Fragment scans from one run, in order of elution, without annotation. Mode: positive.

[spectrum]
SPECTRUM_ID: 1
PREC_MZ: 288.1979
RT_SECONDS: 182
m/z        abundance
=====================
70.0710    9
72.0866    19
84.0857    14
86.1020    20
88.0458    8
110.0774   12
112.1157   13
122.0642   8
128.0725   8
129.1069   32
130.0690   11
130.0908   8
130.1262   21
143.0894   6
143.1211   7
146.0631   15
155.0772   11
156.0840   21
158.1210   9
163.0437   9
167.0752   6
168.0855   27
170.1009   100
171.1039   17
180.0831   29
182.1013   9
198.0926   10
208.0826   8
210.0945   18
214.0881   7
215.1043   13
216.1060   35
217.1076   11
226.0914   12
272.0938   8
286.1078   9

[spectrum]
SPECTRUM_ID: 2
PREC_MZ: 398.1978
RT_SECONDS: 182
m/z        abundance
=====================
70.0699    13
84.0859    7
86.1009    14
110.0748   23
116.0747   16
120.0860   9
123.0502   6
133.0665   7
137.0654   6
141.1081   9
146.0624   12
151.0896   5
153.0720   5
156.0811   10
162.0604   14
165.0685   6
167.0842   9
180.1042   6
184.0745   10
187.1469   7
190.0522   6
192.0704   6
221.0954   8
239.1143   5
307.1653   6
316.1713   14
317.1464   8
334.1797   32
335.1830   7
337.1812   7
352.1883   100
353.1873   18
354.2007   13
380.1689   6
396.2129   18
398.1928   55

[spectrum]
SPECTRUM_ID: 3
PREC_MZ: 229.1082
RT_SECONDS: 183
m/z        abundance
=====================
84.0864    4
105.0742   6
115.0564   3
120.0852   2
128.0537   3
130.0682   2
142.0690   5
143.0756   8
146.0639   24
157.0920   4
158.0999   14
168.0808   5
182.0871   4
183.0955   100
184.0090   2
184.0984   12
202.0209   6
220.0322   7

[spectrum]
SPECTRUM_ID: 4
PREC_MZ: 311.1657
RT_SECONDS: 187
m/z        abundance
=====================
72.0858    4
84.0856    3
96.0492    9
108.0498   5
110.0754   2
118.0899   3
125.0756   2
136.0127   3
136.0439   100
137.0465   6
146.0638   12
149.0108   2
151.0532   4
162.0605   3
194.0056   2
209.0326   6
248.1058   6
264.1756   2
266.0357   2
267.1355   2
268.1336   8
274.1480   2
311.1618   12

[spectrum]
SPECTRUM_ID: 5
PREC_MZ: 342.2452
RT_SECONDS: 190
m/z        abundance
=====================
70.0701    5
84.0852    12
86.1012    100
105.0755   5
108.0507   8
110.0755   25
111.0501   10
112.0806   5
114.0950   5
116.0753   64
126.0594   7
126.0948   5
129.1094   6
130.0716   5
136.0789   7
137.0677   6
138.0585   11
140.0733   11
146.0639   9
152.0767   6
156.0834   7
166.0521   6
168.0681   5
175.0803   5
175.1195   5
183.0794   9
183.1161   5
199.1853   50
200.1902   6
229.1585   8
251.1402   4
266.0410   5
296.2013   13
297.1487   6
297.2026   6
340.2258   5

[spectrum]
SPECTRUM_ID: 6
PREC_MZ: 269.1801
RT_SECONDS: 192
m/z        abundance
=====================
84.0859    18
91.0573    11
93.0727    12
95.0890    12
105.0743   8
107.0901   17
110.0763   19
117.0718   10
119.0558   10
119.0890   9
120.0849   7
121.0143   9
131.0891   11
133.1051   24
135.0848   15
136.0796   7
137.0636   100
138.0667   8
143.0829   7
144.0849   100
145.0864   16
147.1204   14
149.0096   11
149.0972   9
152.0197   10
157.1070   8
161.1006   7
163.1528   7
173.1364   13
174.0275   9
175.0798   8
175.1193   8
178.0347   8
179.1096   13
180.0155   17
251.1678   8

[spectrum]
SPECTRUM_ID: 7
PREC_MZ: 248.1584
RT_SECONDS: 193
m/z        abundance
=====================
84.0865    12
91.0587    9
103.0597   5
104.0659   4
105.0743   3
107.0536   10
110.1003   2
112.1169   17
113.0751   9
113.1200   2
119.0544   7
120.0607   9
129.1433   4
131.0529   12
132.0594   2
133.1056   5
135.0476   2
155.1223   58
156.1251   4
163.0430   4
169.1050   2
178.0821   3
179.0881   4
181.0688   3
182.0757   6
183.0823   2
197.0650   3
197.0999   5
207.0850   7
210.0712   14
211.0757   4
212.1806   3
225.0947   100
226.0983   14
229.2050   5

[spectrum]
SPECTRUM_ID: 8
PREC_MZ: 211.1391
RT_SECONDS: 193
m/z        abundance
=====================
67.0614    5
79.0596    18
81.0750    20
83.0551    9
84.0863    6
91.0583    35
93.0750    25
95.0547    25
105.0532   5
105.0745   57
107.0884   15
109.0692   45
109.1072   9
110.0759   7
113.0643   9
117.0738   5
118.0796   6
119.0888   22
121.1052   7
131.0907   9
133.0694   5
133.1057   100
134.1086   5
137.0625   18
146.0647   7
147.1205   31
148.1181   5
149.1001   13
150.0699   6
151.1180   56
155.0752   8
165.1325   7
167.0747   12
193.1291   9

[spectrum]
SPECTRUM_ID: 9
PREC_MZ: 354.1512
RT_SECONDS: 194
m/z        abundance
=====================
84.0859    10
110.0750   7
122.0640   13
124.0797   10
130.0694   72
131.0734   9
134.0644   22
136.0796   10
150.0591   83
151.0632   7
152.0751   100
153.0776   8
154.0907   9
157.0768   6
158.0849   8
159.0961   19
161.0750   6
163.0910   42
164.0928   6
177.0594   8
181.1013   16
207.0815   24
225.0908   39
229.1282   6
249.1064   26
250.1102   7
263.1218   15
267.1152   19
275.1196   25
276.1249   6
279.1142   18
280.1237   13
281.1312   42
292.1484   14
293.1346   19
310.1544   10

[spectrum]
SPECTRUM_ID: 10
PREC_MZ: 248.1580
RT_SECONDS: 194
m/z        abundance
=====================
84.0862    13
91.0588    9
103.0591   6
104.0663   5
105.0739   3
107.0534   14
112.1168   25
113.0751   10
119.0537   6
120.0614   7
129.1430   4
131.0535   11
147.0491   2
154.0810   3
155.0903   2
155.1224   57
156.1258   5
163.0429   3
178.0827   3
179.0888   6
181.0679   3
182.0758   7
183.0820   2
197.1004   4
197.1321   4
207.0841   6
210.0711   14
211.0770   5
212.1799   2
225.0949   100
226.0980   14
229.2068   4

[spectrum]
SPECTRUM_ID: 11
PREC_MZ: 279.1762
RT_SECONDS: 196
m/z        abundance
=====================
69.0757    5
84.0858    5
86.1016    85
87.1062    3
91.0606    3
93.0752    2
103.0587   10
105.0745   2
107.0531   2
107.0888   3
110.0742   2
111.0501   2
120.0847   100
121.0881   7
125.0639   2
129.1082   2
131.0551   3
146.0630   3
148.0567   2
149.0699   3
163.0798   6
166.0908   13
167.1107   6
169.1025   2
191.0739   21
217.0953   2
232.1016   3
262.1496   5
279.1748   2

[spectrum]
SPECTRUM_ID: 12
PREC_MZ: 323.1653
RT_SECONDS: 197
m/z        abundance
=====================
84.0870    4
96.0854    8
106.0687   3
107.0887   2
110.0753   3
120.0846   6
124.0800   100
125.0845   4
129.1079   3
130.0711   2
130.0901   3
132.0852   4
136.0795   13
137.0637   4
138.0959   5
154.0926   3
156.0850   3
162.0597   8
164.0753   10
164.1091   4
165.0592   4
166.0556   2
166.0932   2
167.0874   2
175.1234   3
177.0695   5
181.1011   5
182.0859   7
194.0955   3
200.1080   3
221.1326   3
232.1373   3
246.1168   6
260.1320   3
288.1225   3
306.1375   3

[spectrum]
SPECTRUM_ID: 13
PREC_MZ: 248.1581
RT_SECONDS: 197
m/z        abundance
=====================
84.0856    17
91.0589    11
103.0585   7
104.0663   6
105.0495   4
105.0732   3
107.0534   13
110.1010   3
112.1165   25
113.0752   16
119.0533   8
120.0607   9
121.0680   2
129.1426   6
131.0531   12
153.1058   3
154.0827   4
155.1217   60
156.1248   4
163.0427   4
178.0811   5
179.0886   6
181.0679   4
182.0757   8
197.0630   2
197.1005   5
197.1311   3
207.0837   6
210.0709   18
211.0766   6
212.1790   3
213.0950   3
225.0943   100
226.0973   16
229.2052   3
239.1099   3

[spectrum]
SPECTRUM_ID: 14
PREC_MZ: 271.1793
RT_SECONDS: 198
m/z        abundance
=====================
84.0854    18
91.0609    3
105.0731   4
107.0535   100
108.0576   6
110.1019   3
112.1162   32
113.0750   10
113.1189   3
119.0537   3
121.0694   7
122.0740   3
129.1425   5
132.0612   3
133.0695   4
134.0764   5
135.0476   15
145.1062   3
148.0559   7
149.0637   5
150.0717   54
151.0775   8
155.1218   52
156.1254   3
163.0791   21
164.0836   3
165.0951   22
166.0947   2
191.0738   47
192.0800   4
197.1339   5
201.1133   3
206.1210   13
212.1802   4
223.0332   2
229.2062   6

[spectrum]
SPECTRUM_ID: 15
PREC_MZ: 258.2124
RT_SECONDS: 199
m/z        abundance
=====================
70.0707    3
81.0749    5
95.0906    5
222.1888   40
223.1915   4
240.1990   100
241.2023   10
258.2098   35

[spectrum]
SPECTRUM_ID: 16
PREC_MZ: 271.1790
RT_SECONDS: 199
m/z        abundance
=====================
84.0851    16
103.0586   3
105.0752   6
107.0535   100
108.0569   10
112.1165   41
113.0756   11
118.0452   3
119.0546   2
120.0597   3
121.0692   10
129.1434   9
132.0618   3
133.0701   4
134.0766   6
135.0487   16
135.0829   4
148.0558   9
149.0640   6
150.0715   47
151.0765   10
155.1218   55
156.1264   4
163.0793   18
164.0858   3
165.0946   21
166.0988   3
191.0740   41
192.0780   6
197.1315   5
201.1134   3
206.1214   12
212.1789   3
223.0314   4
229.2068   6
241.0411   6

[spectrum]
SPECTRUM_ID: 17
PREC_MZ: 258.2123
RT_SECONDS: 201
m/z        abundance
=====================
70.0712    3
81.0757    5
84.0865    2
91.0594    3
93.0741    2
95.0895    6
107.0903   2
109.1039   2
119.0892   3
121.1060   4
123.0836   3
123.1208   3
135.1221   3
194.1948   2
222.1884   42
223.1898   4
238.1843   2
240.1990   100
241.2028   10
258.2101   49

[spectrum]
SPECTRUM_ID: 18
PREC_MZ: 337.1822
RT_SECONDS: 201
m/z        abundance
=====================
70.0714    2
86.1031    2
91.0593    2
100.0781   3
105.0746   8
107.0544   2
110.0774   3
117.0622   3
119.0751   4
120.0848   6
121.0684   2
124.0802   2
129.1064   4
130.0691   4
132.0847   94
133.0882   7
138.0954   4
144.1041   3
147.0468   4
158.1026   2
162.0565   6
162.1019   2
163.0901   3
164.0739   4
175.0407   2
178.0897   100
178.1241   2
179.0930   10
194.1275   2
196.0997   3
207.0700   4
221.1332   2
318.1844   3

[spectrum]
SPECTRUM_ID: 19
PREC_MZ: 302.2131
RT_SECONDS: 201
m/z        abundance
=====================
69.0754    3
84.0862    7
86.1015    100
99.0488    3
102.0962   15
107.0533   5
110.0732   3
116.0739   4
120.0846   4
121.0676   4
123.0481   4
123.1204   5
129.1063   4
130.0901   3
132.1057   19
133.1060   4
142.1261   4
143.1220   76
144.1278   4
145.1076   4
149.0632   4
159.0679   3
166.9840   4
171.1179   3
174.0954   3
184.9943   4
189.1263   9
190.1257   5
195.0133   3
202.1131   8
203.1161   4
216.1287   5
217.1330   3
218.1559   43
219.1618   6
245.0832   3

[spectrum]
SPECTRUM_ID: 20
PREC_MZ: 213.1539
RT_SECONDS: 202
m/z        abundance
=====================
77.0445    2
79.0589    14
81.0750    4
83.0535    4
91.0591    7
93.0747    28
95.0538    3
97.0695    4
105.0495   4
105.0737   4
107.0896   16
131.0906   2
133.1046   13
135.1209   100
136.1254   9
139.0791   3
149.1366   5
159.1212   3
177.1324   2

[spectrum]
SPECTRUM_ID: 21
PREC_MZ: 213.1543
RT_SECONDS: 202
m/z        abundance
=====================
79.0595    18
81.0754    6
83.0543    5
91.0587    9
93.0746    29
94.0778    2
95.0530    3
95.0899    2
97.0696    5
105.0495   6
105.0743   4
107.0899   19
125.0640   2
133.1056   12
135.1208   100
136.1243   7
139.0787   2
149.1358   5
159.1202   2

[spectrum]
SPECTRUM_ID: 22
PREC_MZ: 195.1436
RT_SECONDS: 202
m/z        abundance
=====================
79.0593    13
81.0764    5
83.0528    5
91.0589    11
93.0745    25
95.0527    4
103.0583   5
105.0491   10
105.0747   10
106.0796   4
107.0540   6
107.0902   15
119.0514   2
121.1059   3
131.0878   4
132.0854   2
133.0698   2
133.1047   11
135.0472   7
135.0834   3
135.1205   100
136.1219   7

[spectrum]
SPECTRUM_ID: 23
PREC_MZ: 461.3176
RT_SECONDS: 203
m/z        abundance
=====================
84.0863    9
86.1010    10
110.0766   13
116.0725   8
120.0847   14
129.1065   8
132.1071   5
133.1045   17
135.1205   100
136.0803   10
136.1254   10
149.1354   6
151.1163   16
155.0759   6
156.0833   5
177.1313   13
193.1242   19
195.1414   23
200.1432   8
201.1274   10
203.1140   6
206.1233   5
211.1378   34
213.1572   9
215.1439   9
225.1192   5
229.1505   8
233.1511   6
250.1507   5
263.1428   9
264.1442   6
265.1536   6
283.0982   12
343.1194   5
361.1952   5
459.2203   9

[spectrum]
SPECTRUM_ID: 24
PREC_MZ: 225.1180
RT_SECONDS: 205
m/z        abundance
=====================
91.0590    21
93.0756    4
95.0518    2
96.0566    2
103.0574   2
105.0748   9
107.0536   14
107.0904   4
108.0566   9
109.0594   3
116.0523   6
117.0586   9
117.0714   9
119.0894   30
120.0917   5
121.0697   2
121.1031   4
123.0854   3
131.0896   3
133.1044   14
134.0647   9
135.0667   7
137.0998   13
144.0471   12
145.0516   15
145.1054   4
147.0822   3
148.0484   3
149.0454   4
149.0652   3
149.1004   3
161.0975   3
162.0591   45
163.0620   100
164.0647   8
167.0720   4

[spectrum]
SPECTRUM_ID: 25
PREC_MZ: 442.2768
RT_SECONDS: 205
m/z        abundance
=====================
72.0864    5
107.0535   12
112.1163   2
149.0637   5
205.1370   18
206.1211   100
207.1243   14
220.1365   7
223.1474   4
276.2101   12
277.1946   16
278.1981   3
294.2204   11
425.2460   8
426.2491   3
442.2722   28

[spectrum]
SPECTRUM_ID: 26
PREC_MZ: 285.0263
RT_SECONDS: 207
m/z        abundance
=====================
65.0449    3
92.0539    61
93.0580    5
108.0484   100
109.0530   4
110.0648   8
120.0599   5
130.0210   11
132.0156   7
152.0204   44
153.0241   3
154.0165   3
156.0152   100
157.0178   4
158.0093   3

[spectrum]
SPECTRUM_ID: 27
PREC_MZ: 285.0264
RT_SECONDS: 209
m/z        abundance
=====================
86.0108    7
92.0542    12
108.0487   18
132.0155   14
152.0204   100
153.0233   9
154.0167   5
156.0156   18

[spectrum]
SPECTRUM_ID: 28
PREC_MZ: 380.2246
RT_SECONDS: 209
m/z        abundance
=====================
74.0652    4
86.1015    17
101.0754   9
120.0848   6
124.1161   2
142.1268   16
143.1230   7
166.0896   3
169.1377   2
187.1479   100
188.1510   8
215.1426   3

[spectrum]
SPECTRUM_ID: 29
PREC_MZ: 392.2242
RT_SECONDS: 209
m/z        abundance
=====================
70.0718    3
86.0644    9
86.1023    19
87.1045    3
88.0809    7
98.1008    74
99.1024    7
109.1048   3
110.0740   4
115.0905   2
120.0847   19
132.0846   3
135.1201   2
142.1252   5
145.1057   2
154.1267   3
155.1221   17
166.0900   9
169.1379   2
171.1526   37
172.1552   4
178.0906   3
181.1367   6
199.1476   100
200.0808   2
200.1513   8
209.1263   2
227.1441   4
229.1179   3
235.0034   5
236.9987   8
242.0836   2
319.1760   28
320.1795   6
390.0157   4
390.2033   3

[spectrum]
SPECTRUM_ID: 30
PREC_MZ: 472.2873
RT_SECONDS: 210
m/z        abundance
=====================
72.0861    10
100.0799   2
107.0536   9
112.1164   4
137.0636   22
149.0638   4
178.0901   2
179.0743   5
205.1370   13
206.1209   89
207.1242   12
220.1360   7
223.1479   4
235.1476   19
236.1314   100
237.1342   15
250.1476   7
253.1576   5
276.2099   10
277.1948   17
278.1989   4
294.2204   10
295.2248   2
306.2207   16
307.2056   16
308.2085   3
324.2312   9
325.2353   2
455.2564   14
456.2598   6
472.2826   57

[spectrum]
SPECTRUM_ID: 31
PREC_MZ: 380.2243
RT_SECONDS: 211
m/z        abundance
=====================
74.0652    4
84.0491    2
86.1018    22
101.0758   13
120.0850   9
124.1156   3
142.1266   19
143.1222   8
166.0914   5
169.1375   4
187.1476   100
188.1515   11
215.1435   3

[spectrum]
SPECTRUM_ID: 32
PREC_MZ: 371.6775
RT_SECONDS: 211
m/z        abundance
=====================
70.0711    33
84.0505    16
84.0851    9
86.1012    29
93.0487    7
105.0487   7
110.0758   100
111.0590   18
111.0815   8
116.0741   14
120.0844   47
121.0482   8
127.0366   7
130.0905   7
132.1061   6
136.0437   9
136.0801   6
139.0541   14
142.0365   14
153.0696   52
154.0652   10
156.0780   6
170.0305   7
170.0954   14
171.0254   14
181.0618   16
181.0987   10
201.1326   6
212.1295   6
215.0532   9
217.1366   87
218.1417   15
232.0782   12
243.1362   7
245.1309   30
250.0734   7

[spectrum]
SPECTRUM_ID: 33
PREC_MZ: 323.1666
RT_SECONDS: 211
m/z        abundance
=====================
79.0588    3
86.1022    3
93.0749    3
96.0858    5
105.0757   3
107.0535   5
107.0898   2
110.0754   5
112.1153   3
119.0900   2
120.0838   3
124.0799   27
126.0944   3
129.0735   2
133.1051   3
134.0627   4
135.1213   3
136.0799   37
137.0633   3
137.0814   3
138.0934   5
143.0884   2
145.1051   3
148.0807   7
152.0723   4
157.1021   2
161.1120   3
161.1376   3
164.0744   100
165.0776   8
175.1203   2
182.0843   18
188.0743   3
217.1285   2
237.1323   2
262.1157   3

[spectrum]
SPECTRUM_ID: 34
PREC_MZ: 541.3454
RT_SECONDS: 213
m/z        abundance
=====================
86.1008    5
100.0799   36
112.1158   3
120.0852   3
129.1068   3
171.1526   35
172.1561   4
184.0640   2
187.1472   3
200.0947   4
204.0159   5
205.1373   5
206.1208   43
207.1225   5
214.1253   2
218.1033   4
220.1372   3
236.1160   8
261.0740   3
265.1582   4
277.1939   17
278.1979   4
279.1731   4
293.1553   2
295.1693   4
313.1765   6
331.1905   4
375.2749   4
393.2884   10
394.2868   3
425.2495   8
442.2757   3
458.2317   3
524.3115   4
539.2693   9
541.3397   100

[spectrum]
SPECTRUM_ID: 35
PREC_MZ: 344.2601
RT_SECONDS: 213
m/z        abundance
=====================
72.0863    29
84.0844    11
85.0337    9
86.1017    100
95.0884    6
110.0757   11
119.0898   11
120.0872   7
121.1047   6
123.0510   6
130.0916   11
131.0900   7
132.1066   15
133.1048   6
137.0644   6
137.0999   7
146.0641   6
147.0847   11
159.1210   6
165.0761   8
165.0919   9
173.1364   7
182.0523   17
183.0563   13
184.0503   9
185.1675   63
186.1709   6
208.0347   8
209.0344   13
210.0296   9
213.1638   18
216.1768   16
229.1591   8
231.1740   8
245.1909   17
255.0687   9

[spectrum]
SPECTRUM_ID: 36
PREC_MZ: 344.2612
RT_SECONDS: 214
m/z        abundance
=====================
72.0870    33
84.0867    9
85.0352    11
86.1013    100
91.0585    9
95.0898    12
119.0901   28
120.0844   8
130.0892   8
131.0900   9
132.1045   9
133.1053   13
136.0785   7
137.0634   11
137.1008   19
144.1059   12
145.1051   9
147.0837   22
149.0634   12
159.0665   8
165.0933   14
182.0525   8
183.0576   10
185.1674   65
191.0751   8
193.0534   7
204.1774   8
208.0307   8
211.0798   9
213.1292   11
231.1733   7
239.1302   13
245.1887   18
255.0681   17
269.0848   8
328.1699   9

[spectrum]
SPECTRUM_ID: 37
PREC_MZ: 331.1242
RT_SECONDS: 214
m/z        abundance
=====================
81.0746    3
107.0534   2
110.0648   5
121.0695   6
123.0481   26
124.0474   3
124.0792   8
126.0588   5
128.0745   7
137.0647   3
138.0579   3
140.0742   3
142.0901   7
149.0635   75
150.0662   6
152.0746   100
153.0774   9
154.0901   6
161.0639   26
162.0659   3
165.0596   5
170.0850   42
171.0883   3
180.0696   3
225.0922   2
259.1187   6
267.0989   2
277.0883   2
280.0772   4
295.0978   4

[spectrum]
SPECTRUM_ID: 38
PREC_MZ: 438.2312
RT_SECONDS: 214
m/z        abundance
=====================
86.1013    8
107.0543   7
119.0529   5
120.0843   6
129.1066   5
130.0912   5
132.0696   18
146.1005   8
147.0478   100
148.0513   8
149.0630   5
201.0581   37
203.1221   10
204.1052   39
206.1208   56
220.1346   5
223.1472   8
225.1643   5
245.1531   6
256.0624   17
265.0909   5
274.1958   9
275.1783   5
277.1937   33
291.0659   10
292.2058   9
294.2210   35
297.1136   5
298.1099   7
305.1900   9
323.0943   44
324.0964   5
357.1830   9
422.1636   13
423.2312   5
425.2480   4

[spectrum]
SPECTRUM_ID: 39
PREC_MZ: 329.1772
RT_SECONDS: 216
m/z        abundance
=====================
84.0848    4
86.1024    3
91.0578    3
105.0742   4
107.0546   7
110.0659   7
117.0736   3
119.0917   3
121.0688   5
123.0508   16
124.0786   4
125.0736   8
126.0588   6
128.0751   8
131.0898   3
133.1040   6
142.0916   8
149.0636   38
151.0541   20
152.0742   100
152.1091   3
153.0760   6
154.0908   8
161.0630   15
163.0909   6
169.1346   5
170.0853   45
171.0909   5
212.1315   4
259.1162   6
265.1544   4
282.1480   33
283.1512   6
285.1115   3
311.1674   4
327.1496   5

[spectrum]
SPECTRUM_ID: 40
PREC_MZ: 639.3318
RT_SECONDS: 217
m/z        abundance
=====================
116.0749   35
120.0850   26
187.1476   14
200.0952   14
215.1424   12
218.1058   27
221.1323   8
236.1163   24
249.1266   9
251.1422   21
261.1266   9
263.1422   100
264.1456   18
265.1575   41
269.1527   16
279.1373   32
293.1525   35
295.1680   69
296.1713   13
297.1481   18
313.1788   67
314.1820   12
323.1631   50
324.1665   10
331.1893   49
332.1919   9
341.1738   36
349.1991   14
359.1842   23
426.2050   11
440.2203   24
470.2307   27
488.2414   10
555.2835   15
585.2935   18
621.3149   9

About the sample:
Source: Mus musculus
Acquired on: impact
Sample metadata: extract: 50% methanol; time: day 90 post-infection; infection phase: post; treatment: Trypanosoma cruzi infection (CL+Luc); method: LC-MS C18 positive ESI, maXis Impact; health: Chagas disease (infected); material: feces; latitude and longitude as deposited: 32.84 N, 117.26 W
